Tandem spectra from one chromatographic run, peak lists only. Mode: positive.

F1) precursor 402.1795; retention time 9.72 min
```
  "98.9940","100"
  "123.1080","40"
  "100.0240","35"
  "226.0840","31"
  "295.9730","30"
  "240.0510","28"
  "225.0600","27"
  "222.1310","21"
  "202.1150","16"
  "314.0180","15"
```

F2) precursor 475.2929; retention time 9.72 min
```
  "475.2860","100"
  "216.1340","52"
  "123.0900","46"
  "439.2650","34"
  "202.1221","28"
  "143.0761","17"
  "346.1290","17"
  "80.9781","13"
  "215.0881","12"
  "404.1671","12"
```

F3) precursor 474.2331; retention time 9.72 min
```
  "260.0351","100"
  "216.0520","94"
  "123.1460","68"
  "102.0830","38"
  "202.1030","36"
  "84.0600","20"
  "159.0280","20"
  "81.0890","17"
  "119.0201","17"
  "133.0101","14"
```

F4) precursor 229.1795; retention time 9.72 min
```
  "100.0561","100"
  "95.1320","46"
  "96.1060","37"
  "55.0090","29"
  "69.0440","28"
  "81.0250","27"
  "110.1131","26"
  "83.0550","25"
  "109.1131","24"
  "66.9970","22"
```

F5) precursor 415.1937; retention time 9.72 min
```
  "119.0760","100"
  "142.8761","11"
  "123.0720","4"
  "345.1010","4"
  "135.0590","4"
  "344.7161","3"
  "90.9870","3"
  "133.0980","2"
  "73.0480","2"
  "209.0381","2"
```

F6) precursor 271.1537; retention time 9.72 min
```
  "253.1120","100"
  "197.0830","78"
  "213.1460","69"
  "145.1400","43"
  "211.1030","39"
  "142.1060","39"
  "159.0680","37"
  "171.0750","35"
  "95.0721","35"
  "123.0900","33"
```

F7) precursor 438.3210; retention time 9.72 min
```
  "338.2550","100"
  "202.1240","53"
  "123.1311","52"
  "298.3560","44"
  "285.1320","30"
  "81.1020","29"
  "216.1250","29"
  "102.0310","29"
  "143.1150","21"
  "184.0350","21"
```

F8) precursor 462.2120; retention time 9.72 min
```
  "358.9440","100"
  "298.2080","38"
  "429.1671","34"
  "340.8800","21"
  "133.1130","18"
  "72.9990","16"
  "149.0481","14"
  "123.1261","11"
  "91.0130","11"
  "119.0680","10"
```

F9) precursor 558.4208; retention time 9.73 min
```
  "117.0620","100"
  "175.1770","55"
  "123.0950","35"
  "58.9560","30"
  "101.9861","27"
  "233.1320","26"
  "216.0950","26"
  "115.0920","25"
  "119.0850","22"
  "142.8740","19"
```

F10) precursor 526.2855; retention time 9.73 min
```
  "375.7961","100"
  "102.0760","97"
  "476.3451","77"
  "202.0730","47"
  "123.0380","38"
  "334.7361","37"
  "184.1261","33"
  "485.2810","23"
  "325.7280","21"
  "84.0741","19"
```

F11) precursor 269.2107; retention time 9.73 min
```
  "99.0350","100"
  "54.9250","30"
  "57.0010","27"
  "251.1151","21"
  "81.0330","17"
  "83.0340","17"
  "123.0731","16"
  "68.9360","15"
  "95.0800","13"
  "121.1080","12"
```

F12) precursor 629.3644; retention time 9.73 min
```
  "371.2890","100"
  "260.0731","96"
  "123.1420","56"
  "102.0910","35"
  "202.0670","33"
  "529.2731","27"
  "184.1871","25"
  "324.1551","20"
  "328.2890","19"
  "429.2621","15"
```

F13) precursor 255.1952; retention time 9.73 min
```
  "95.0841","100"
  "161.1301","85"
  "199.1660","78"
  "159.0500","73"
  "109.1060","72"
  "56.9320","68"
  "133.0921","66"
  "135.0591","61"
  "122.9660","58"
  "147.0811","54"
```

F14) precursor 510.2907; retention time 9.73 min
```
  "97.0571","100"
  "123.0110","100"
  "184.1681","80"
  "99.0260","78"
  "492.2271","72"
  "143.1770","46"
  "216.0490","43"
  "284.7800","42"
  "81.0410","40"
  "202.0590","40"
```

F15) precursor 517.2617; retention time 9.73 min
```
  "123.1460","100"
  "225.0570","46"
  "102.0440","45"
  "239.0750","43"
  "220.9980","39"
  "464.2570","38"
  "202.0500","36"
  "83.9820","28"
  "137.0360","27"
  "499.1340","26"
```

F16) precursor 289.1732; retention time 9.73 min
```
  "148.0811","100"
  "166.0361","74"
  "98.9640","7"
  "271.1391","5"
  "85.0711","5"
  "123.0891","4"
  "144.9760","3"
  "121.0181","3"
  "203.0890","3"
  "165.1230","3"
```

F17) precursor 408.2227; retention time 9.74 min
```
  "123.1370","100"
  "85.0111","73"
  "96.9690","68"
  "141.0841","67"
  "113.0440","49"
  "202.0900","42"
  "184.1520","41"
  "84.0680","41"
  "95.0700","41"
  "102.0900","37"
```

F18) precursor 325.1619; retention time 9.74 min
```
  "251.1001","100"
  "123.0851","50"
  "81.0810","30"
  "56.9941","26"
  "307.1641","26"
  "202.0401","26"
  "109.1380","24"
  "99.0750","22"
  "97.0630","21"
  "250.1911","21"
```

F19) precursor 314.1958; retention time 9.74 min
```
  "85.0090","100"
  "91.0851","81"
  "225.0630","71"
  "54.9351","60"
  "92.1001","44"
  "149.0020","41"
  "81.0520","39"
  "149.9451","31"
  "59.9821","17"
  "255.2361","15"
```

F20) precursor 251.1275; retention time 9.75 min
```
  "58.9751","100"
  "251.1250","85"
  "148.9870","28"
  "99.0330","24"
  "56.9180","16"
  "233.1900","15"
  "95.0070","12"
  "123.1050","11"
  "109.0420","10"
  "191.0480","10"
```

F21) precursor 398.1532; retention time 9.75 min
```
  "252.9860","100"
  "279.1490","14"
  "123.1500","13"
  "172.1060","8"
  "99.0570","6"
  "82.9680","6"
  "57.0320","6"
  "100.0361","5"
  "210.0030","5"
  "142.0560","5"
```

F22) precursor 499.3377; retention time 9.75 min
```
  "123.0820","100"
  "102.0611","94"
  "216.0670","86"
  "202.1640","63"
  "285.2321","48"
  "298.0770","36"
  "184.1880","33"
  "84.1170","29"
  "392.2431","29"
  "124.0910","27"
```

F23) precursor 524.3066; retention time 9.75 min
```
  "123.0360","100"
  "202.1501","74"
  "184.0870","70"
  "104.1010","51"
  "99.1360","45"
  "113.0291","40"
  "216.1610","34"
  "111.0760","34"
  "96.9931","31"
  "324.2271","30"
```

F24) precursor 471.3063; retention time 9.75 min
```
  "102.0390","100"
  "371.2120","55"
  "123.1480","32"
  "331.2150","15"
  "184.1501","12"
  "202.0880","11"
  "302.2550","10"
  "324.2140","10"
  "424.3450","7"
  "453.2550","6"
```

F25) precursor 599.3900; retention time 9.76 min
```
  "184.1720","100"
  "298.1410","94"
  "216.1521","86"
  "385.2690","62"
  "102.0571","43"
  "123.0920","34"
  "499.3710","32"
  "302.2110","17"
  "202.1421","15"
  "84.0540","15"
```

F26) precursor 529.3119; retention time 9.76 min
```
  "102.0631","100"
  "123.1120","38"
  "429.2101","33"
  "184.1370","21"
  "511.2420","13"
  "469.2130","10"
  "389.0091","8"
  "228.0951","8"
  "81.0010","8"
  "87.0251","8"
```

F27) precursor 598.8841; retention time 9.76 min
```
  "102.1270","100"
  "476.9030","74"
  "202.0110","69"
  "246.1170","67"
  "123.0591","54"
  "335.0740","53"
  "448.3021","42"
  "548.7620","32"
  "84.1000","30"
  "285.0910","30"
```

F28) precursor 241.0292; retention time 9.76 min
```
  "56.9891","100"
  "69.0250","72"
  "223.0161","69"
  "142.1020","69"
  "95.1050","67"
  "81.0100","64"
  "123.0830","62"
  "83.0881","62"
  "100.0660","61"
  "54.9700","60"
```

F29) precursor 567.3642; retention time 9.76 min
```
  "567.3561","100"
  "485.3320","28"
  "284.2740","12"
  "202.1080","11"
  "123.1070","7"
  "84.1000","5"
  "166.1190","5"
  "183.8720","4"
  "285.2600","4"
  "549.3210","4"
```

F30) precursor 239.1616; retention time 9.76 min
```
  "221.0511","100"
  "123.0820","54"
  "56.9351","54"
  "90.9730","45"
  "105.0721","41"
  "178.9850","37"
  "193.0860","36"
  "73.0550","34"
  "165.0820","32"
  "44.9081","31"
```

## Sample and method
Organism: Homo sapiens
MS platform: Orbitrap Eclipse
Preparation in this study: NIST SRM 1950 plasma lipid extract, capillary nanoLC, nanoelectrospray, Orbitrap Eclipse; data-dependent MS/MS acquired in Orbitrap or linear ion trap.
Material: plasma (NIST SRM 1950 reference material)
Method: MS/MS in quadrupole linear ion trap
Title: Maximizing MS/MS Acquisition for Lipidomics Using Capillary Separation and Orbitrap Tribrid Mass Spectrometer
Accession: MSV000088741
